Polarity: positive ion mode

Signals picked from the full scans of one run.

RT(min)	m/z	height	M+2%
0.70	413.887	2.1e2	-
0.71	223.990	5.2e2	-
0.71	182.964	3.8e2	-
0.71	640.879	3.6e2	-
0.71	129.041	3.3e2	-
0.71	112.009	3.1e2	-
0.71	111.012	3.0e2	-
0.71	641.879	2.9e2	-
0.71	638.881	2.8e2	-
0.71	639.884	2.7e2	-
0.71	254.945	2.7e2	-
0.71	382.932	2.3e2	-
0.71	243.021	2.3e2	-
0.71	669.833	2.3e2	-
0.71	671.830	2.1e2	-
0.71	642.875	2.0e2	-
0.71	225.990	1.9e2	-
0.71	670.838	1.8e2	-
0.71	268.952	1.7e2	-
0.71	384.928	1.6e2	-
0.71	383.932	1.5e2	-
0.71	114.990	1.4e2	-
0.71	128.021	1.4e2	-
0.71	151.037	1.3e2	-
0.71	643.864	1.3e2	30
0.71	202.973	1.0e2	-
0.71	201.978	9.8e1	-
0.71	673.833	9.4e1	-
0.71	524.905	9.3e1	-
0.71	269.953	9.1e1	-
0.71	244.023	8.7e1	-
0.71	444.832	8.6e1	-
0.71	245.023	8.4e1	-
0.71	612.882	7.8e1	-
0.71	526.904	7.6e1	-
0.71	613.877	7.0e1	-
0.71	525.905	6.4e1	-
0.71	702.784	6.1e1	-
0.72	110.001	7.9e2	-
0.72	200.974	2.8e2	-
0.72	213.918	2.6e2	-
0.72	224.994	1.9e2	-
0.72	128.023	1.4e2	-
0.72	183.968	1.4e2	-
0.72	414.885	1.1e2	-
0.72	410.927	1.1e2	-
0.72	299.907	1.0e2	-
0.72	527.884	8.0e1	-
0.72	441.875	6.4e1	-
0.73	140.964	2.7e2	-
0.73	112.971	8.1e1	-
0.73	231.927	7.8e1	-
0.73	452.901	6.1e1	-
0.74	131.040	6.7e1	-
0.76	320.867	8.7e2	-
0.77	526.756	2.6e2	-
0.78	544.729	3.9e2	-
0.78	274.876	2.2e2	-
0.78	442.797	1.9e2	-
0.78	358.837	7.6e1	-
0.78	694.676	7.3e1	-
0.79	380.768	3.5e2	-
0.79	460.769	2.8e2	-
0.79	718.607	2.0e2	-
0.79	374.812	1.2e2	-
0.79	190.915	6.8e1	-
0.79	290.847	2.8e3	-
0.79	206.883	1.7e3	-
0.79	122.925	1.0e3	-
0.79	292.849	9.0e2	-
0.79	458.769	6.4e2	-
0.79	208.888	5.3e2	-
0.79	632.652	3.4e2	-
0.79	124.927	2.2e2	-
0.79	548.694	2.1e2	-
0.79	291.855	1.2e2	-
0.79	294.849	1.1e2	-
0.79	796.591	9.9e1	-
0.79	462.767	7.2e1	-
0.79	1090.429	6.5e1	-
0.82	175.120	2.1e2	-
0.82	222.032	1.9e2	-
0.83	104.102	6.5e2	-
0.83	105.114	1.0e2	-
0.83	296.070	8.4e1	-
0.84	174.898	1.6e2	-
0.84	446.760	9.1e1	-
0.84	348.779	8.2e1	-
0.85	130.048	5.3e2	-
0.85	258.111	1.2e2	-
0.85	310.829	1.1e2	-
0.85	305.138	7.4e1	-
0.85	120.069	6.2e1	-
0.85	131.054	5.6e1	-
0.85	102.056	1.6e2	-
0.86	147.078	3.3e2	-
0.86	104.072	2.0e2	-
0.86	215.021	1.8e2	-
0.87	219.030	2.4e2	-
0.87	149.070	5.7e1	-
0.89	455.115	9.6e2	-
0.90	138.054	4.0e2	-
0.90	293.062	9.7e2	-
0.91	148.062	3.9e2	-
0.92	543.129	9.3e2	13
0.92	325.114	5.3e2	-
0.92	490.177	3.6e2	-
0.92	335.066	3.0e2	-
0.92	276.121	2.8e2	-
0.92	343.127	2.7e2	-
0.92	127.040	2.7e2	-
0.92	145.052	1.9e2	-
0.92	123.057	1.3e2	-
0.92	783.210	8.7e1	-
0.92	885.243	7.3e1	-
0.92	441.105	6.2e1	-
0.92	265.018	6.1e1	-
0.93	348.074	1.3e2	-
0.93	503.211	1.1e2	-
0.93	163.063	1.1e2	-
0.93	261.043	9.4e1	-
0.93	152.059	7.8e1	-
0.93	136.064	6.8e1	-
0.94	381.066	3.5e3	-
0.94	382.082	9.2e2	-
0.94	383.081	7.0e2	-
0.94	723.194	5.5e2	-
0.94	365.106	3.8e2	-
0.94	1065.305	2.3e2	-
0.94	268.107	1.5e2	-
0.94	1407.431	1.3e2	-
0.94	476.165	1.3e2	-
0.94	738.159	8.5e1	-
0.94	462.190	7.0e1	-
0.94	1579.473	6.3e1	-
0.95	460.207	3.7e2	-
0.95	643.167	5.8e1	-
0.96	460.201	3.5e2	-
0.96	118.088	2.3e2	-
0.96	134.047	6.9e1	-
0.96	277.034	1.5e2	-
0.97	859.126	1.1e2	-
0.98	517.005	1.7e2	-
0.98	623.052	9.5e1	-
1.31	152.059	1.1e2	-
1.33	118.088	1.5e2	-
1.33	348.071	1.4e2	-
1.34	185.010	1.1e2	-
1.43	150.061	1.1e2	-
1.43	133.035	7.4e1	-
1.50	169.014	1.8e2	-
1.50	242.994	1.7e2	-
1.50	113.030	7.5e1	-
1.52	393.988	2.0e2	-
1.52	139.005	1.7e2	-
1.52	438.982	1.4e2	-
1.53	129.019	2.2e2	-
1.53	381.079	8.0e1	-
1.56	337.091	1.4e2	-
1.56	130.053	6.7e1	-
1.56	381.083	6.9e1	-
1.78	141.960	6.4e1	-
1.81	643.163	2.5e2	-
1.81	130.054	9.7e1	-
1.82	322.085	3.8e2	-
1.82	643.170	2.2e2	-
1.82	330.064	1.0e2	-
1.84	332.136	1.5e2	-
1.84	113.035	2.5e2	-
1.84	245.080	7.2e1	-
1.85	229.155	7.4e1	-
1.88	613.159	2.9e2	13
1.88	308.088	8.0e1	-
1.88	123.047	6.7e1	-
1.89	182.081	4.5e2	-
1.89	307.082	3.2e2	-
1.89	165.055	2.8e2	-
1.89	136.077	1.6e2	-
1.89	484.121	8.6e1	-
1.89	308.083	7.6e1	-
1.89	101.025	1.3e2	-
1.89	289.978	6.0e1	-
1.89	408.003	5.6e1	-
1.90	241.158	6.7e1	-
1.95	348.073	3.8e2	-
1.95	132.103	2.5e2	-
1.98	136.061	6.2e2	-
1.98	269.113	5.9e2	-
2.05	132.101	4.6e2	-
2.05	152.058	1.6e2	-
2.05	284.103	8.9e1	-
2.13	334.165	8.6e1	-
2.15	422.108	5.8e1	-
2.28	141.962	6.5e1	-
2.42	328.200	6.3e1	-
2.46	247.132	7.9e1	-
2.54	120.081	4.7e2	-
2.55	167.093	1.3e2	-
2.55	121.087	8.4e1	-
2.57	141.962	6.8e1	-
2.61	368.098	8.6e1	-
2.66	203.143	6.7e1	-
2.68	281.151	1.2e2	-
2.71	221.127	8.1e1	-
2.73	219.137	1.9e2	-
2.76	141.962	7.5e1	-
2.77	404.153	6.1e1	-
2.85	203.141	1.2e2	-
2.85	233.155	1.1e2	-
2.92	474.173	5.3e2	-
2.93	342.217	7.1e1	-
2.93	319.139	6.5e1	-
3.04	298.099	9.6e1	-
3.05	501.123	2.3e2	-
3.09	231.172	7.9e1	-
3.09	253.121	5.9e1	-
3.10	235.146	1.0e2	-
3.14	448.192	6.8e2	-
3.14	229.160	7.9e1	-
3.20	205.100	2.6e2	-
3.21	188.071	4.0e2	4
3.21	353.088	9.3e1	-
3.22	307.171	1.3e2	-
3.22	249.082	7.5e1	-
3.22	207.071	6.6e1	-
3.30	338.090	1.3e2	-
3.30	359.230	1.2e2	-
3.35	231.173	2.0e2	-
3.50	611.160	7.7e1	-
3.59	608.108	7.2e1	-
3.60	582.152	1.7e3	7
3.60	580.141	1.2e2	-
3.60	563.137	1.0e2	-
3.60	613.140	9.8e1	-
3.60	579.130	6.8e1	-
3.62	436.176	1.9e2	-
3.64	177.057	1.9e2	-
3.70	401.161	8.4e1	-
3.71	581.147	8.1e2	-
3.77	595.163	2.2e2	-
3.78	265.155	8.3e1	-
3.79	1215.209	1.1e2	-
3.79	608.106	7.9e1	-
3.79	583.851	5.7e1	-
3.80	581.119	6.9e3	-
3.80	582.151	3.2e3	5
3.80	1161.287	3.5e2	19
3.80	1742.426	2.0e2	20
3.80	563.135	1.9e2	-
3.80	597.148	6.9e1	-
3.81	580.141	2.5e2	-
3.81	613.139	1.9e2	-
3.81	579.135	1.5e2	-
3.81	1214.193	7.9e1	-
3.83	727.211	1.1e2	-
3.85	406.169	1.3e2	-
3.85	1162.279	1.2e2	-
3.86	245.191	1.6e2	-
3.88	566.156	1.9e3	-
3.88	547.143	1.9e2	-
3.90	233.087	1.3e2	-
3.92	611.153	4.9e3	9
3.92	209.157	1.2e2	-
3.92	449.111	9.9e1	-
3.92	643.154	7.4e1	-
3.93	515.137	1.4e2	-
3.96	757.225	6.8e1	-
3.97	727.204	1.8e2	-
3.99	595.164	8.3e2	8
3.99	337.062	1.4e2	-
4.02	141.961	6.0e1	-
4.03	652.810	8.8e1	-
4.04	587.135	6.5e1	-
4.05	1129.298	4.1e2	19
4.05	245.190	1.5e2	-
4.05	1182.201	1.0e2	-
4.05	1696.433	6.9e1	-
4.06	565.120	6.7e3	-
4.06	566.155	3.9e3	4
4.06	547.144	3.8e2	-
4.06	1693.436	3.2e2	-
4.08	956.127	1.0e2	-
4.08	340.075	6.1e2	-
4.08	730.045	8.8e1	-
4.09	341.087	8.8e1	-
4.10	611.160	1.2e2	-
4.12	449.100	2.4e3	-
4.12	450.114	6.2e2	-
4.12	448.102	1.3e2	-
4.12	431.097	7.1e1	-
4.14	773.192	9.5e1	-
4.15	547.144	2.4e2	-
4.15	1129.295	1.3e2	-
4.15	1694.447	6.1e1	-
4.17	592.103	5.9e1	-
4.21	595.160	2.1e3	-
4.22	655.182	9.5e1	-
4.24	141.963	6.1e1	-
4.25	237.196	7.7e1	-
4.25	611.153	5.9e1	-
4.28	596.168	3.4e3	6
4.28	649.081	1.3e2	-
4.29	433.114	3.8e2	-
4.29	648.077	1.7e2	-
4.29	1242.224	1.2e2	-
4.34	480.223	5.9e2	-
4.35	579.170	3.6e2	-
4.35	815.221	5.8e1	-
4.38	757.192	8.7e2	12
4.38	179.073	1.8e2	-
4.38	105.037	8.4e1	-
4.41	626.178	4.6e3	6
4.41	787.204	1.9e3	13
4.41	1249.343	1.1e2	-
4.41	1411.370	7.5e1	-
4.41	1250.331	6.7e1	-
4.41	647.158	6.0e1	-
4.42	482.240	4.2e2	-
4.42	463.123	2.9e2	-
4.42	678.091	1.5e2	-
4.42	679.094	1.2e2	-
4.42	1302.251	1.0e2	58
4.42	625.534	5.8e1	-
4.45	535.143	9.0e2	-
4.46	480.223	6.4e2	-
4.47	611.163	2.1e2	-
4.49	771.213	6.1e1	-
4.49	496.216	5.7e1	-
4.50	482.239	2.9e2	-
4.51	801.221	1.8e2	-
4.52	653.134	1.3e2	-
4.52	683.142	1.1e3	10
4.52	596.168	1.3e2	-
4.53	565.158	1.0e2	-
4.54	279.172	9.8e1	-
4.54	319.087	7.0e1	-
4.55	433.112	6.1e2	-
4.57	757.195	3.3e2	-
4.58	609.182	9.6e1	-
4.59	787.205	6.5e2	14
4.59	579.172	3.5e2	-
4.62	581.153	1.3e2	-
4.62	347.169	1.3e2	-
4.62	370.250	8.9e1	-
4.62	163.136	7.8e1	-
4.63	339.072	4.0e2	-
4.64	340.080	6.8e1	-
4.65	503.192	3.0e2	-
4.65	669.164	2.8e2	-
4.65	593.149	1.5e2	-
4.65	670.159	9.0e1	-
4.65	311.130	8.9e1	-
4.68	147.046	1.4e2	-
4.71	463.120	1.6e3	7
4.73	449.105	1.5e3	7
4.73	287.056	5.7e1	-
4.74	448.098	7.2e1	-
4.74	339.079	1.5e2	-
4.76	479.118	4.5e2	-
4.76	321.064	2.2e2	-
4.79	577.153	8.5e1	-
4.80	141.962	6.8e1	-
4.84	854.129	8.3e1	-
4.84	823.206	6.4e1	-
4.85	802.220	6.7e3	5
4.85	1601.430	1.5e2	44
4.85	805.215	1.2e2	-
4.85	855.132	9.9e1	-
4.85	177.056	5.9e1	-
4.85	741.198	1.8e3	12
4.85	1571.405	1.1e2	-
4.87	772.212	4.6e3	6
4.87	1541.428	1.0e2	-
4.88	825.132	8.6e1	-
4.88	793.200	6.1e1	-
4.89	625.185	6.0e1	-
4.90	385.136	7.1e1	-
4.90	655.184	3.8e2	-
4.90	347.077	1.2e2	-
4.90	625.174	6.7e1	-
4.90	509.125	6.4e1	-
4.95	515.162	5.7e1	-
4.96	579.170	3.6e2	-
4.96	567.173	1.0e2	-
4.96	581.164	8.8e1	-
4.98	182.192	8.2e1	-
4.99	595.161	9.1e1	-
4.99	671.189	8.1e1	-
5.02	510.230	7.2e1	-
5.03	639.186	2.7e3	9
5.03	569.311	1.0e2	-
5.03	141.964	7.1e1	-
5.06	609.177	9.1e2	-
5.09	577.154	5.7e2	10
5.11	625.174	5.4e2	-
5.12	741.200	2.3e2	-
5.12	317.033	1.5e2	-
5.12	141.962	7.1e1	-
5.13	595.163	3.6e2	-
5.13	569.189	1.1e2	-
